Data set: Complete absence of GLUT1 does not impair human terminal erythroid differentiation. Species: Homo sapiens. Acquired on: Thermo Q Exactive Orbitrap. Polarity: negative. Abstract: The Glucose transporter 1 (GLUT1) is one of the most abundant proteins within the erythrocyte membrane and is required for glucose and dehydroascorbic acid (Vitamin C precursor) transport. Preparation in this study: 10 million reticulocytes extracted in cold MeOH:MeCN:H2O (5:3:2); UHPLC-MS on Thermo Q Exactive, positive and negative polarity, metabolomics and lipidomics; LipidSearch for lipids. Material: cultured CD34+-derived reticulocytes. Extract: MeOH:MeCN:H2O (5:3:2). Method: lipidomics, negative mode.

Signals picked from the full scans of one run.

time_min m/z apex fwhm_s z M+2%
1.43 317.1790 8.2e4 2 1 -
1.43 445.1868 4.2e4 3 - -
1.43 453.1685 2.1e4 8 - -
1.43 149.0597 1.4e4 26 - -
1.43 427.2337 1.1e4 3 - -
1.43 237.1128 1.1e4 3 - -
1.43 1158.1683 1.1e4 14 - -
1.44 1116.2129 1.6e4 24 - -
1.44 227.1075 1.2e4 3 - -
1.44 241.1083 1.0e4 20 - -
1.44 138.0660 9.4e3 2 - -
1.44 214.1526 9.0e3 5 - -
1.45 221.1542 1.1e5 2 1 -
1.45 495.2723 2.8e4 2 - -
1.45 447.2153 2.3e4 2 - -
1.45 253.1809 1.7e4 8 - -
1.45 183.0039 1.2e4 11 - -
1.45 308.1617 8.8e3 6 - -
1.45 323.1866 2.3e4 2 - -
1.45 286.1662 1.8e4 28 - -
1.45 305.1975 1.4e4 15 - -
1.45 166.0395 1.2e4 24 - -
1.45 175.9615 1.1e4 2 - -
1.46 312.2263 1.2e4 3 - -
1.46 223.1083 1.1e4 2 - -
1.47 257.2121 1.6e4 4 - -
1.47 207.1384 1.2e4 13 - -
1.47 174.0011 1.1e4 17 - -
1.47 280.0613 6.1e4 2 - -
1.47 250.1563 1.5e4 7 - -
1.49 242.1758 6.9e4 5 - -
1.49 367.2120 6.1e4 3 - -
1.49 174.9916 4.8e4 59 - -
1.49 176.9593 4.1e4 5 - -
1.49 197.1176 3.8e4 5 - -
1.49 894.1548 3.7e4 5 - -
1.49 156.0655 3.7e4 6 - -
1.49 165.1023 3.5e4 17 - -
1.49 182.0086 3.3e4 8 - -
1.49 141.0526 2.2e4 23 - -
1.51 221.1176 1.7e5 4 - -
1.51 345.1682 1.5e5 4 - -
1.51 175.1116 1.4e5 4 - -
1.51 232.1830 1.4e5 4 - -
1.51 335.1397 1.2e5 4 - -
1.51 194.9050 7.8e4 5 - -
1.51 311.2231 7.5e4 7 - -
1.51 238.9686 7.1e4 87 - -
1.51 219.1747 6.5e4 4 - -
1.51 236.1049 6.3e4 4 - -
1.51 220.1465 6.2e4 4 - -
1.51 156.9798 6.0e4 5 - -
1.51 229.1801 5.2e4 4 - -
1.51 169.1224 4.6e4 7 - -
1.51 131.0701 3.5e4 23 - -
1.51 209.0926 3.3e4 6 - -
1.53 211.1333 1.6e5 4 - -
1.53 191.1068 6.8e4 4 - -
1.53 183.1382 5.2e4 18 - -
1.53 311.0887 4.8e4 12 - -
1.53 240.9686 3.6e4 59 - -
1.53 220.9955 3.5e4 86 - -
1.53 744.1399 3.4e4 5 - -
1.53 155.0703 2.9e4 107 - -
1.53 187.1330 2.9e4 6 - -
1.53 745.1391 2.8e4 9 - -
1.53 875.1439 2.7e4 5 - -
1.53 185.9103 2.4e4 5 - -
1.53 139.0753 2.0e4 11 - -
1.53 179.0705 1.9e4 80 - -
1.53 163.0603 1.8e4 70 - -
1.53 204.0258 1.8e4 31 - -
1.53 815.1776 1.8e4 6 - -
1.53 162.0187 1.5e4 16 - -
1.53 178.0864 1.3e4 6 - -
1.54 191.9831 9.7e4 96 - -
1.54 235.9781 8.5e4 5 - -
1.54 339.1685 4.9e4 1 - -
1.54 197.1288 3.9e4 14 - -
1.54 255.1347 3.3e4 11 - -
1.54 215.1648 1.6e4 75 - -
1.54 149.0597 1.5e4 40 - -
1.55 236.9767 1.1e5 92 - -
1.55 364.2494 1.1e5 2 - -
1.55 866.5385 6.7e4 3 - -
1.55 190.9852 2.7e4 84 - -
1.55 202.9868 2.6e4 64 - -
1.55 167.0704 1.7e4 28 - -
1.55 338.9889 1.7e4 15 - -
1.55 142.0862 1.4e4 38 - -
1.55 297.1245 3.1e4 2 - -
1.55 203.0288 2.7e4 41 - -
1.55 159.0655 1.1e4 8 - -
1.56 325.1194 4.5e4 4 - -
1.56 224.0315 1.5e4 9 - -
1.56 253.1810 1.5e4 18 - -
1.56 811.5318 1.4e4 4 - -
1.56 242.1397 1.2e4 9 - -
1.56 309.2073 1.1e4 3 - -
1.56 182.8559 1.1e4 4 - -
1.56 177.0661 9.5e3 3 - -
1.57 267.1140 7.3e4 2 1 -
1.57 381.2284 1.7e4 2 - -
1.57 205.0976 1.3e4 11 - -
1.57 178.9718 1.0e4 2 - -
1.57 257.1398 9.4e3 4 - -
1.57 180.0771 1.2e4 7 - -
1.57 189.9788 1.0e4 6 - -
1.57 178.0865 9.1e3 2 - -
1.58 549.3072 1.4e5 2 1 -
1.58 793.3811 3.2e4 4 1 -
1.58 237.1240 1.4e4 9 - -
1.58 238.1559 1.0e4 5 - -
1.58 201.0151 9.1e3 8 - -
1.59 209.1541 4.0e4 2 - -
1.59 395.2437 3.3e4 2 - -
1.59 299.2226 3.0e4 4 - -
1.59 162.0662 1.4e4 35 - -
1.59 307.1917 1.3e4 2 - -
1.59 229.1085 1.3e4 36 - -
1.59 201.8584 1.3e4 9 - -
1.59 194.1179 9.3e3 3 - -
1.59 283.0286 2.4e4 50 - -
1.59 253.1431 1.9e4 3 - -
1.59 559.3280 1.8e4 2 - -
1.59 237.9780 1.2e4 5 - -
1.59 231.1430 1.1e4 7 - -
1.59 245.1396 9.0e3 3 - -
1.59 252.1352 8.3e3 3 - -
1.60 141.0545 1.3e4 37 - -
1.60 162.0187 9.6e3 2 - -
1.61 291.1968 6.1e4 2 - -
1.61 472.2189 5.8e4 2 - -
1.61 271.1916 1.9e4 10 - -
1.61 409.2231 1.7e4 2 - -
1.61 243.1348 1.1e4 3 - -
1.61 217.0134 9.7e3 6 - -
1.61 202.9026 9.4e3 4 - -
1.61 469.2443 9.3e4 3 1 -
1.61 513.3066 3.6e4 2 - -
1.61 295.1374 1.4e4 4 - -
1.62 866.5390 7.0e4 2 - -
1.62 346.1774 4.6e4 2 - -
1.62 393.2283 2.0e4 2 - -
1.62 251.0596 1.5e4 2 - -
1.62 245.1503 1.3e4 21 - -
1.62 212.8490 1.2e4 9 - -
1.62 137.0344 1.1e4 5 - -
1.62 213.9078 1.1e4 6 - -
1.63 969.1898 1.2e4 3 - -
1.64 418.9736 6.0e4 2 - -
1.64 392.9767 4.3e4 2 - -
1.64 462.9634 3.7e4 2 - -
1.64 236.9917 2.6e4 74 - -
1.64 277.6622 1.7e4 7 - -
1.64 277.1560 1.3e4 8 - -
1.64 178.9718 1.2e4 4 - -
1.64 278.1999 1.1e4 3 - -
1.64 377.9855 9.8e3 4 - -
1.64 275.1656 9.9e4 4 1 -
1.64 283.1551 4.7e4 2 - -
1.64 314.0777 1.5e4 8 - -
1.64 419.1926 1.0e4 5 - -
1.64 197.0813 1.0e4 6 - -
1.64 815.1778 9.9e3 3 - -
1.64 182.9496 9.6e3 3 - -
1.64 177.0661 8.9e3 3 - -
1.64 362.1585 8.6e3 3 - -
1.65 289.1810 1.6e5 3 1 -
1.65 207.1384 6.4e4 3 - -
1.65 427.2337 6.0e4 2 - -
1.65 381.2283 4.8e4 3 - -
1.65 487.2551 4.7e4 2 - -
1.65 277.1684 4.0e4 5 - -
1.65 208.9497 3.5e4 82 - -
1.65 343.1914 1.3e4 11 - -
1.65 240.8704 1.2e4 8 - -
1.66 188.0822 1.5e4 37 - -
1.66 241.1443 1.2e4 8 - -
1.66 211.9288 1.2e4 7 - -
1.66 218.9986 1.2e4 8 - -
1.67 811.5327 1.4e4 7 - -
1.67 131.0603 1.3e4 8 - -
1.68 211.0972 8.9e3 7 - -
1.69 473.2182 6.6e4 6 1 -
1.69 373.0457 2.7e4 5 - -
1.69 174.9537 1.6e4 27 - -
1.69 393.9632 1.4e4 4 - -
1.70 394.4191 7.4e4 2 - -
1.70 235.1336 3.1e4 7 - -
1.70 237.9740 2.8e4 9 - -
1.70 1177.1774 2.6e4 7 1 -
1.70 192.1137 2.3e4 51 - -
1.70 194.0929 2.2e4 12 - -
1.70 335.2230 2.2e4 13 - -
1.70 133.0395 2.1e4 41 - -
1.70 257.1506 2.1e4 20 - -
1.70 224.1288 2.0e4 21 - -
1.70 177.9673 2.0e4 58 - -
1.70 437.2087 1.8e4 4 - -
